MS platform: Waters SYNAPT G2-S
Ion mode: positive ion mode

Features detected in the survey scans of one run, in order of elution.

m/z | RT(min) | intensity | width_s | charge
323.247 | 10.20 | 5.9e2 | 22 | -
369.255 | 10.20 | 5.6e2 | 13 | -
323.281 | 10.23 | 1.2e3 | 76 | -
287.186 | 10.23 | 1.1e3 | 36 | -
311.247 | 10.23 | 9.5e2 | 102 | -
265.273 | 10.23 | 8.3e2 | 38 | -
248.258 | 10.23 | 8.0e2 | 33 | -
386.195 | 10.23 | 7.7e2 | 22 | -
165.083 | 10.23 | 5.9e2 | 11 | -
114.974 | 10.23 | 4.6e2 | 14 | -
221.171 | 10.27 | 1.1e3 | 85 | -
217.176 | 10.27 | 7.7e2 | 50 | -
238.100 | 10.27 | 6.7e2 | 45 | -
151.160 | 10.27 | 6.7e2 | 18 | -
197.206 | 10.27 | 6.0e2 | 11 | -
339.222 | 10.27 | 5.2e2 | 19 | -
153.102 | 10.27 | 4.6e2 | 11 | -
412.210 | 10.30 | 1.1e3 | 35 | -
145.113 | 10.30 | 9.5e2 | 31 | -
397.301 | 10.30 | 8.5e2 | 14 | -
343.238 | 10.30 | 8.5e2 | 19 | -
169.136 | 10.30 | 8.0e2 | 68 | -
252.224 | 10.30 | 7.1e2 | 103 | -
414.209 | 10.30 | 6.7e2 | 27 | -
181.013 | 10.30 | 6.2e2 | 18 | -
252.150 | 10.30 | 6.0e2 | 23 | -
602.495 | 10.30 | 5.0e2 | 13 | -
411.176 | 10.33 | 1.5e3 | 10 | -
395.199 | 10.33 | 1.3e3 | 14 | -
278.270 | 10.33 | 1.3e3 | 50 | -
137.107 | 10.33 | 8.5e2 | 85 | -
217.140 | 10.33 | 7.2e2 | 27 | -
484.424 | 10.33 | 6.1e2 | 25 | -
111.089 | 10.33 | 5.7e2 | 85 | -
157.113 | 10.33 | 5.4e2 | 60 | -
396.325 | 10.33 | 5.3e2 | 33 | -
328.266 | 10.33 | 5.2e2 | 29 | -
437.186 | 10.33 | 4.2e2 | 21 | -
163.073 | 10.39 | 1.3e3 | 46 | -
316.080 | 10.39 | 1.0e3 | 89 | -
277.201 | 10.39 | 9.6e2 | 62 | -
321.231 | 10.39 | 8.6e2 | 35 | -
169.172 | 10.39 | 8.4e2 | 50 | -
136.004 | 10.39 | 8.0e2 | 19 | -
147.032 | 10.39 | 5.6e2 | 17 | -
249.167 | 10.39 | 5.4e2 | 21 | -
189.143 | 10.39 | 4.1e2 | 16 | -
343.260 | 10.43 | 1.3e3 | 25 | -
172.134 | 10.43 | 1.3e3 | 12 | -
243.104 | 10.43 | 1.1e3 | 12 | -
95.056 | 10.43 | 8.4e2 | 14 | -
191.122 | 10.43 | 6.8e2 | 27 | -
353.203 | 10.43 | 4.6e2 | 20 | -
415.280 | 10.43 | 3.5e2 | 16 | -
196.044 | 10.46 | 1.2e3 | 14 | -
161.109 | 10.46 | 9.3e2 | 72 | -
281.124 | 10.46 | 8.7e2 | 14 | -
213.166 | 10.46 | 8.6e2 | 31 | -
439.246 | 10.46 | 8.5e2 | 14 | -
423.272 | 10.46 | 6.2e2 | 8 | -
453.245 | 10.46 | 5.6e2 | 16 | -
238.021 | 10.50 | 9.4e2 | 78 | -
660.542 | 10.50 | 8.2e2 | 8 | -
350.310 | 10.50 | 7.7e2 | 16 | -
283.212 | 10.50 | 5.7e2 | 17 | -
400.340 | 10.50 | 5.2e2 | 16 | -
283.105 | 10.50 | 5.1e2 | 21 | -
354.274 | 10.50 | 4.2e2 | 12 | -
476.206 | 10.53 | 9.8e2 | 10 | -
231.157 | 10.53 | 7.5e2 | 25 | -
297.193 | 10.53 | 5.8e2 | 10 | -
237.204 | 10.56 | 1.5e3 | 73 | -
372.267 | 10.56 | 1.3e3 | 23 | -
181.173 | 10.56 | 1.2e3 | 62 | -
399.336 | 10.62 | 1.6e3 | 48 | -
305.236 | 10.62 | 1.0e3 | 35 | -
459.169 | 10.62 | 9.5e2 | 94 | -
187.162 | 10.62 | 8.8e2 | 21 | -
581.888 | 10.62 | 8.0e2 | 12 | -
351.184 | 10.62 | 7.5e2 | 14 | -
179.121 | 10.62 | 6.1e2 | 81 | -
328.267 | 10.62 | 5.8e2 | 19 | -
592.909 | 10.66 | 1.6e3 | 10 | -
198.078 | 10.66 | 1.0e3 | 41 | -
320.254 | 10.66 | 9.0e2 | 18 | -
245.016 | 10.66 | 8.4e2 | 78 | -
273.190 | 10.66 | 8.0e2 | 14 | -
165.140 | 10.66 | 7.3e2 | 100 | -
296.254 | 10.66 | 6.4e2 | 70 | -
355.099 | 10.69 | 8.9e2 | 37 | -
445.161 | 10.69 | 8.3e2 | 33 | -
357.272 | 10.69 | 8.2e2 | 16 | -
327.219 | 10.69 | 5.7e2 | 18 | -
155.119 | 10.69 | 5.3e2 | 23 | -
491.155 | 10.72 | 1.4e3 | 48 | -
523.217 | 10.72 | 1.4e3 | 8 | -
920.637 | 10.72 | 1.3e3 | 8 | -
307.193 | 10.72 | 7.5e2 | 51 | -
292.251 | 10.72 | 6.0e2 | 29 | -
292.323 | 10.72 | 5.7e2 | 62 | -
